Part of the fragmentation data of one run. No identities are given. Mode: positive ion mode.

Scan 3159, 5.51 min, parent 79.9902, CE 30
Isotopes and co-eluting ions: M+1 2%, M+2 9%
m/z, I(rel)
53.0392, 999

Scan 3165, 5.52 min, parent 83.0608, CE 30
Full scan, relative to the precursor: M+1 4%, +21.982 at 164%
m/z, I(rel)
83.0609, 999
56.0501, 37

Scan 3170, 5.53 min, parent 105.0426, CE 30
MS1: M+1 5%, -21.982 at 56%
m/z, I(rel)
98.1608, 992
85.5049, 895
83.4308, 839
80.2895, 934
76.4124, 996
67.7780, 999

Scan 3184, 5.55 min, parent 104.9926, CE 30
m/z, I(rel)
83.4657, 811
78.1287, 607
76.5266, 617
72.5305, 591
61.0847, 999
53.1815, 535

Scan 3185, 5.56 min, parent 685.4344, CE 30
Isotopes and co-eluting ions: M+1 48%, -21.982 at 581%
m/z, I(rel)
685.4351, 999
670.4121, 7

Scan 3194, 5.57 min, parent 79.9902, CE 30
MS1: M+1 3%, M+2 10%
m/z, I(rel)
53.0392, 999
52.9343, 259

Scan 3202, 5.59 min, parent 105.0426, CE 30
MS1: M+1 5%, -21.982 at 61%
m/z, I(rel)
105.0452, 933
103.1391, 774
76.9812, 731
61.0848, 999

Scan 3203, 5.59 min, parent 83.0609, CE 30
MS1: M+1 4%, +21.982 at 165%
m/z, I(rel)
83.0609, 999
56.0502, 38
55.0549, 5

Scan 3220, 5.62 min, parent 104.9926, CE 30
m/z, I(rel)
90.0795, 999

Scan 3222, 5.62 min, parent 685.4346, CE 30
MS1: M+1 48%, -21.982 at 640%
m/z, I(rel)
685.4352, 999
670.4106, 7

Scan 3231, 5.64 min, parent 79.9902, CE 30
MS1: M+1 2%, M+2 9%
m/z, I(rel)
69.9720, 350
53.0392, 999

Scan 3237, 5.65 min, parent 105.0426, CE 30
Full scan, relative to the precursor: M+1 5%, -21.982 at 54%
m/z, I(rel)
77.0118, 999
61.0848, 982
55.9421, 910

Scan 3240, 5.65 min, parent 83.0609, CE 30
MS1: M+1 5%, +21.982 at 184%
m/z, I(rel)
83.0609, 999
56.0502, 33

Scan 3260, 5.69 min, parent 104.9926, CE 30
m/z, I(rel)
91.4488, 999
66.5281, 857
64.1731, 881
61.7562, 917
50.7568, 848
50.3684, 851

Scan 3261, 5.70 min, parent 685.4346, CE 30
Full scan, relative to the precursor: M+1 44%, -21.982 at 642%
m/z, I(rel)
685.4352, 999
670.4118, 5

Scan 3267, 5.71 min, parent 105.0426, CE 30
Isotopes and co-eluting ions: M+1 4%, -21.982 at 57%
m/z, I(rel)
90.7421, 956
80.3478, 999
66.7523, 826
65.4726, 864
60.1646, 798
57.6347, 966
55.8487, 870
55.8164, 853

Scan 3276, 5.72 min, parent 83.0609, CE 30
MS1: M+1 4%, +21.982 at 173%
m/z, I(rel)
83.0609, 999
56.0501, 37

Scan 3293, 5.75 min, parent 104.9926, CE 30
m/z, I(rel)
76.0477, 999
54.4147, 996

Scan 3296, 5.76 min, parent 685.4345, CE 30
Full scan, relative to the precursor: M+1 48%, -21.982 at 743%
m/z, I(rel)
685.4351, 999
670.4100, 6

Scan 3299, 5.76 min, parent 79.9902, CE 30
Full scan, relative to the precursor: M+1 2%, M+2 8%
m/z, I(rel)
78.1046, 307
53.0393, 999

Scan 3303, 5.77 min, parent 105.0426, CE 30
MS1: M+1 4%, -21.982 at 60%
m/z, I(rel)
99.1375, 959
82.1032, 937
70.0561, 978
58.9567, 999
55.9675, 937

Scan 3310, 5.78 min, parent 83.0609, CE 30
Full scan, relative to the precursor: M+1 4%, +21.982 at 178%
m/z, I(rel)
83.0609, 999
56.0501, 41

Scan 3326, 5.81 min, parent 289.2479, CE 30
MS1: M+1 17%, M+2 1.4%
m/z, I(rel)
200.1645, 999

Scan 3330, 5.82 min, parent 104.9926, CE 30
m/z, I(rel)
61.0847, 999
59.9155, 780

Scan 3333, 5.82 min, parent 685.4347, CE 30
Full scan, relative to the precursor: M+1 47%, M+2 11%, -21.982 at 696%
m/z, I(rel)
685.4352, 999
670.4110, 6

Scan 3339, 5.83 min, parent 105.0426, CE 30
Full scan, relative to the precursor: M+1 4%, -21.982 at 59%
m/z, I(rel)
105.0451, 646
72.8899, 511
61.0848, 999
54.8919, 483

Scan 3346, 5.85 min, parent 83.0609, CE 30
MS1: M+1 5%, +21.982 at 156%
m/z, I(rel)
83.0609, 999
56.0502, 32

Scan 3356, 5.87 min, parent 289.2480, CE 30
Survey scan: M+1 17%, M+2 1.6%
m/z, I(rel)
200.1644, 999

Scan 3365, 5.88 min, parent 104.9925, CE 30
m/z, I(rel)
67.9451, 521
61.0848, 824
60.0814, 999

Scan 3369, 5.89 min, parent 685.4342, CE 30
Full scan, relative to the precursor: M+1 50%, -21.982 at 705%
m/z, I(rel)
685.4351, 999
670.4101, 8

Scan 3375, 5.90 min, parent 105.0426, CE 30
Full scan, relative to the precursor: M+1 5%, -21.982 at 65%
m/z, I(rel)
85.8848, 999
61.9206, 708

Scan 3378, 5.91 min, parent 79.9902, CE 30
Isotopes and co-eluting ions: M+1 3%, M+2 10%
m/z, I(rel)
60.0793, 371
53.0393, 999

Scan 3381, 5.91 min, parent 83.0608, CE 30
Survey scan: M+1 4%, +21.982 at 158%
m/z, I(rel)
83.0609, 999
56.0502, 38

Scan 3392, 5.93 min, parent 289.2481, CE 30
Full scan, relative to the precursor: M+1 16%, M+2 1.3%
m/z, I(rel)
200.1644, 999

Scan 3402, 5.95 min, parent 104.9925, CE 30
m/z, I(rel)
88.0185, 756
61.0848, 999
60.0812, 875
55.0327, 923
51.0459, 650

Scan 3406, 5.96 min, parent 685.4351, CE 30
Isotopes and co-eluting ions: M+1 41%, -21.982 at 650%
m/z, I(rel)
685.4351, 999
670.4111, 6

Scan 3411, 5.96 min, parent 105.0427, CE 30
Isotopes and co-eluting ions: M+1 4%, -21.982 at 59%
m/z, I(rel)
95.6912, 976
83.8269, 999
83.2051, 870
79.6598, 854
70.5466, 916
66.3206, 879
61.6886, 855
59.5697, 834
53.4255, 796

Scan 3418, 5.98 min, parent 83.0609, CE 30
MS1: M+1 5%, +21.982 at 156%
m/z, I(rel)
83.0609, 999
56.0502, 35
55.0549, 5

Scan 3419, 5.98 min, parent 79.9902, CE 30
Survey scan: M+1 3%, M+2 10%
m/z, I(rel)
53.0393, 999

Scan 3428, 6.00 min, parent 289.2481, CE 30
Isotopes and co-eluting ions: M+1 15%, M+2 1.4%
m/z, I(rel)
200.1645, 999

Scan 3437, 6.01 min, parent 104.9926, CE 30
m/z, I(rel)
104.9923, 831
61.0846, 999
58.9922, 681
55.9100, 761

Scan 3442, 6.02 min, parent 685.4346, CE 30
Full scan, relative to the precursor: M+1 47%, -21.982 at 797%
m/z, I(rel)
685.4351, 999
670.4117, 6

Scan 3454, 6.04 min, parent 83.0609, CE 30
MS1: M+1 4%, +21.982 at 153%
m/z, I(rel)
83.0609, 999
56.0501, 41

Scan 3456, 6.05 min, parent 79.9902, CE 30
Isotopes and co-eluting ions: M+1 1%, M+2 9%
m/z, I(rel)
55.9371, 252
53.0392, 999

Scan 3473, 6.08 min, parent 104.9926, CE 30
m/z, I(rel)
100.8873, 500
61.0848, 999

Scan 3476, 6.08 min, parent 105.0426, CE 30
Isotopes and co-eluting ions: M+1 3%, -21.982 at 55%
m/z, I(rel)
101.3143, 999
90.6498, 954
65.8028, 910
50.0363, 861

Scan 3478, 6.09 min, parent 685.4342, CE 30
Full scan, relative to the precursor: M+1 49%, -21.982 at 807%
m/z, I(rel)
685.4349, 999
670.4135, 6

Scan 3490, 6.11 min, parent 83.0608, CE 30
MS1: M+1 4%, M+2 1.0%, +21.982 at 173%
m/z, I(rel)
83.0609, 999
56.0502, 40

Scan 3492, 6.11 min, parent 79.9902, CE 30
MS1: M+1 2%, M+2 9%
m/z, I(rel)
64.0601, 269
53.0393, 999

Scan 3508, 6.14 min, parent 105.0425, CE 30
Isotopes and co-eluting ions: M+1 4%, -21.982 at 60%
m/z, I(rel)
82.9593, 897
74.2064, 776
73.7789, 999
52.7615, 821

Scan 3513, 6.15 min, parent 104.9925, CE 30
m/z, I(rel)
93.4727, 919
83.7143, 999
83.6666, 794
82.6419, 745
66.7129, 745
62.2553, 908
57.4880, 958
54.5490, 763

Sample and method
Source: Mus musculus
MS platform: Thermo Q Exactive HF-X Orbitrap
Run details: material: Liver; method: HILIC positive mode; genotype: wild type; extract: acetonitrile/methanol/water 4/4/2; treatment: fed (control); chromatography: HILIC; Merck ZIC-HILIC (2.1x100 mm, 3.5 μm)
Title: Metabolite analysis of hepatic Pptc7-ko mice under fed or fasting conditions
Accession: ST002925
